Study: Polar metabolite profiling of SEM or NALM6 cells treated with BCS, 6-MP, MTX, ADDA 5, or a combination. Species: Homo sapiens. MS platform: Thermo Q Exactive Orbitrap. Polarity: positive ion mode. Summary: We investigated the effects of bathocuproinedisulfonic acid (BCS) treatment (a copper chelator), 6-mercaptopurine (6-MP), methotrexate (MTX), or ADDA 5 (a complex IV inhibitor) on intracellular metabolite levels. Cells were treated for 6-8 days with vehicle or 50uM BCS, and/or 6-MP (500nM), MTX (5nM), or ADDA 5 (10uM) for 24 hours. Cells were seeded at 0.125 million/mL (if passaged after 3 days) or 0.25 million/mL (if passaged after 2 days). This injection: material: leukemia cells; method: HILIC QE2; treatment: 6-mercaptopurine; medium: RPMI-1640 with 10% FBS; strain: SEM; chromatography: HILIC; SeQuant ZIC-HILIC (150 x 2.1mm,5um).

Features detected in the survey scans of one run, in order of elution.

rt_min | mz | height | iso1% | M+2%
6.33 | 111.059 | 1.5e5 | - | -
6.33 | 360.072 | 1.1e5 | - | -
6.33 | 181.061 | 1.1e5 | - | -
6.33 | 391.044 | 1.0e5 | - | -
6.33 | 103.039 | 9.9e4 | - | -
6.33 | 289.091 | 9.5e4 | - | -
6.35 | 140.044 | 5.4e5 | - | -
6.35 | 131.034 | 2.0e5 | - | -
6.35 | 88.022 | 1.8e5 | - | -
6.35 | 180.066 | 1.8e5 | - | -
6.35 | 517.041 | 1.5e5 | - | -
6.35 | 108.060 | 1.2e5 | - | -
6.35 | 204.100 | 1.2e5 | - | -
6.35 | 338.088 | 1.1e5 | - | -
6.35 | 205.082 | 1.1e5 | - | -
6.35 | 237.087 | 1.0e5 | - | -
6.38 | 131.082 | 8.9e5 | - | -
6.38 | 72.044 | 8.0e5 | - | -
6.38 | 138.076 | 6.7e5 | - | -
6.38 | 125.071 | 5.9e5 | - | -
6.38 | 283.092 | 3.8e5 | - | -
6.38 | 120.068 | 3.0e5 | - | -
6.38 | 157.072 | 2.2e5 | - | -
6.38 | 122.070 | 1.5e5 | - | -
6.38 | 158.076 | 1.3e5 | - | -
6.38 | 157.078 | 1.3e5 | - | -
6.38 | 358.368 | 1.2e5 | - | -
6.38 | 336.326 | 1.1e5 | - | -
6.38 | 297.134 | 1.0e5 | - | -
6.38 | 172.116 | 1.0e5 | - | -
6.38 | 175.148 | 9.0e4 | - | -
6.40 | 83.060 | 8.6e5 | - | -
6.40 | 273.108 | 3.0e5 | - | -
6.40 | 230.102 | 1.4e5 | - | -
6.40 | 170.118 | 1.0e5 | - | -
6.40 | 101.071 | 9.5e4 | - | -
6.42 | 438.124 | 6.0e5 | 22 | -
6.42 | 138.055 | 4.0e5 | - | -
6.42 | 255.097 | 2.1e5 | - | -
6.42 | 446.112 | 2.0e5 | - | -
6.42 | 102.051 | 2.0e5 | - | -
6.42 | 246.097 | 1.7e5 | - | -
6.42 | 103.052 | 1.4e5 | - | -
6.42 | 185.165 | 1.4e5 | - | -
6.42 | 342.060 | 1.2e5 | - | -
6.42 | 180.087 | 1.1e5 | - | -
6.42 | 391.134 | 9.9e4 | - | -
6.45 | 143.082 | 9.9e5 | - | -
6.45 | 461.045 | 2.0e5 | - | -
6.45 | 167.045 | 1.7e5 | - | -
6.45 | 134.118 | 1.3e5 | - | -
6.45 | 476.016 | 1.1e5 | - | -
6.47 | 119.082 | 8.0e5 | - | -
6.47 | 74.060 | 4.1e5 | - | -
6.47 | 318.101 | 9.8e4 | - | -
6.50 | 95.060 | 1.4e5 | - | -
6.50 | 172.133 | 1.2e5 | - | -
6.50 | 329.005 | 1.1e5 | - | -
6.52 | 460.042 | 9.1e5 | - | -
6.52 | 215.074 | 3.0e5 | - | -
6.52 | 557.118 | 2.5e5 | - | -
6.52 | 365.091 | 2.0e5 | - | -
6.52 | 214.082 | 1.6e5 | - | -
6.52 | 380.117 | 1.2e5 | - | -
6.52 | 332.117 | 1.0e5 | - | -
6.52 | 408.113 | 9.8e4 | - | -
6.52 | 362.157 | 8.6e4 | - | -
6.55 | 317.097 | 7.1e5 | - | -
6.55 | 111.055 | 5.6e5 | - | -
6.55 | 341.047 | 3.1e5 | - | -
6.55 | 104.059 | 1.5e5 | - | -
6.55 | 306.118 | 1.1e5 | - | -
6.55 | 196.072 | 9.4e4 | - | -
6.55 | 142.098 | 9.1e4 | - | -
6.57 | 123.055 | 1.0e6 | 7 | -
6.57 | 189.087 | 8.3e5 | - | -
6.57 | 178.050 | 2.8e5 | - | -
6.57 | 437.080 | 2.4e5 | - | -
6.57 | 197.045 | 1.5e5 | - | -
6.57 | 167.034 | 1.4e5 | - | -
6.57 | 494.123 | 1.1e5 | - | -
6.57 | 327.008 | 9.6e4 | - | -
6.57 | 157.050 | 9.4e4 | - | -
6.59 | 349.124 | 2.4e5 | - | -
6.59 | 226.071 | 1.2e5 | - | -
6.62 | 836.914 | 6.7e5 | - | -
6.62 | 212.055 | 6.6e5 | - | -
6.62 | 194.045 | 1.8e5 | - | -
6.62 | 373.280 | 1.7e5 | - | -
6.62 | 838.912 | 1.6e5 | - | -
6.62 | 198.185 | 1.4e5 | - | -
6.62 | 314.087 | 1.2e5 | - | -
6.62 | 140.071 | 1.1e5 | - | -
6.62 | 83.085 | 9.4e4 | - | -
6.64 | 184.108 | 8.1e5 | - | -
6.64 | 187.071 | 4.5e5 | - | -
6.64 | 165.087 | 2.8e5 | - | -
6.64 | 336.064 | 1.1e5 | - | -
6.64 | 404.982 | 1.1e5 | - | -
6.64 | 339.026 | 8.9e4 | - | -
6.67 | 185.045 | 9.1e4 | - | -
6.69 | 102.058 | 3.3e5 | - | -
6.69 | 837.917 | 2.4e5 | - | -
6.69 | 128.143 | 1.3e5 | - | -
6.69 | 467.090 | 1.3e5 | - | -
6.69 | 209.154 | 9.3e4 | - | -
6.72 | 493.120 | 3.5e5 | - | -
6.72 | 177.087 | 3.3e5 | - | -
6.72 | 482.123 | 2.4e5 | - | -
6.72 | 366.075 | 2.3e5 | - | -
6.72 | 304.113 | 1.2e5 | - | -
6.74 | 226.090 | 1.1e5 | - | -
6.74 | 89.060 | 9.6e4 | - | -
6.76 | 293.098 | 1.1e6 | - | -
6.76 | 233.077 | 1.1e6 | - | -
6.76 | 218.066 | 4.5e5 | - | -
6.76 | 166.071 | 4.4e5 | - | -
6.76 | 197.056 | 3.7e5 | - | -
6.76 | 274.103 | 3.0e5 | - | -
6.76 | 128.034 | 2.8e5 | - | -
6.76 | 258.061 | 2.4e5 | - | -
6.76 | 345.086 | 2.0e5 | - | -
6.76 | 201.051 | 2.0e5 | - | -
6.76 | 209.077 | 1.7e5 | - | -
6.76 | 305.134 | 1.3e5 | - | -
6.76 | 286.139 | 1.1e5 | - | -
6.76 | 189.051 | 1.0e5 | - | -
6.79 | 146.045 | 9.9e5 | - | -
6.79 | 180.050 | 1.7e5 | - | -
6.79 | 384.085 | 1.2e5 | - | -
6.81 | 202.119 | 4.4e5 | - | -
6.81 | 178.123 | 4.2e5 | - | -
6.81 | 234.077 | 3.1e5 | - | -
6.81 | 411.104 | 1.3e5 | - | -
6.84 | 203.139 | 5.2e5 | - | -
6.84 | 538.113 | 1.5e5 | - | -
6.84 | 213.048 | 9.4e4 | - | -
6.86 | 134.081 | 4.2e5 | - | -
6.86 | 129.102 | 3.3e5 | - | -
6.86 | 188.055 | 2.5e5 | - | -
6.86 | 630.048 | 1.4e5 | - | -
6.86 | 852.887 | 1.2e5 | - | -
6.86 | 282.059 | 9.4e4 | - | -
6.86 | 330.080 | 8.9e4 | - | -
6.86 | 281.140 | 8.8e4 | - | -
6.89 | 232.043 | 3.3e5 | - | -
6.89 | 252.048 | 2.0e5 | - | -
6.89 | 246.108 | 1.5e5 | - | -
6.89 | 522.081 | 1.5e5 | - | -
6.89 | 130.086 | 1.3e5 | - | -
6.89 | 127.039 | 1.2e5 | - | -
6.89 | 336.326 | 8.9e4 | - | -
6.91 | 410.101 | 6.1e5 | - | -
6.91 | 165.087 | 3.9e5 | - | -
6.91 | 276.107 | 2.3e5 | - | -
6.91 | 102.128 | 1.4e5 | - | -
6.91 | 173.165 | 9.6e4 | - | -
6.94 | 161.092 | 4.1e5 | - | -
6.94 | 260.020 | 1.4e5 | - | -
6.96 | 300.069 | 1.0e6 | 11 | -
6.96 | 100.112 | 8.9e5 | - | -
6.96 | 182.045 | 4.8e5 | - | -
6.96 | 150.076 | 1.3e5 | - | -
6.96 | 120.060 | 1.1e5 | - | -
6.96 | 152.034 | 9.2e4 | - | -
6.96 | 279.091 | 9.0e4 | - | -
6.99 | 550.077 | 1.4e5 | - | -
6.99 | 194.118 | 1.4e5 | - | -
7.01 | 804.942 | 2.3e5 | 44 | -
7.01 | 230.113 | 2.1e5 | - | -
7.03 | 288.203 | 1.6e5 | - | -
7.03 | 381.150 | 1.6e5 | - | -
7.03 | 456.917 | 8.6e4 | - | -
7.06 | 440.943 | 4.5e5 | 18 | -
7.06 | 200.103 | 1.7e5 | - | -
7.06 | 90.091 | 1.6e5 | - | -
7.08 | 132.095 | 2.7e5 | - | -
7.08 | 408.971 | 2.5e5 | - | -
7.08 | 413.141 | 2.3e5 | - | -
7.08 | 224.039 | 1.4e5 | - | -
7.08 | 113.107 | 1.4e5 | - | -
7.08 | 260.124 | 1.1e5 | - | -
7.08 | 310.124 | 1.0e5 | - | -
7.11 | 244.079 | 5.8e5 | - | -
7.11 | 72.081 | 5.7e5 | - | -
7.11 | 327.082 | 3.4e5 | - | -
7.11 | 120.070 | 2.9e5 | - | -
7.11 | 119.090 | 2.8e5 | - | -
7.11 | 367.134 | 2.2e5 | - | -
7.11 | 173.201 | 1.7e5 | - | -
7.11 | 337.104 | 1.4e5 | - | -
7.11 | 505.385 | 1.1e5 | - | -
7.11 | 461.358 | 1.1e5 | - | -
7.13 | 103.039 | 9.8e5 | - | -
7.13 | 85.028 | 3.9e5 | - | -
7.13 | 247.109 | 1.9e5 | - | -
7.13 | 196.028 | 1.8e5 | - | -
7.13 | 349.141 | 1.1e5 | - | -
7.13 | 396.161 | 1.0e5 | - | -
7.13 | 118.050 | 9.9e4 | - | -
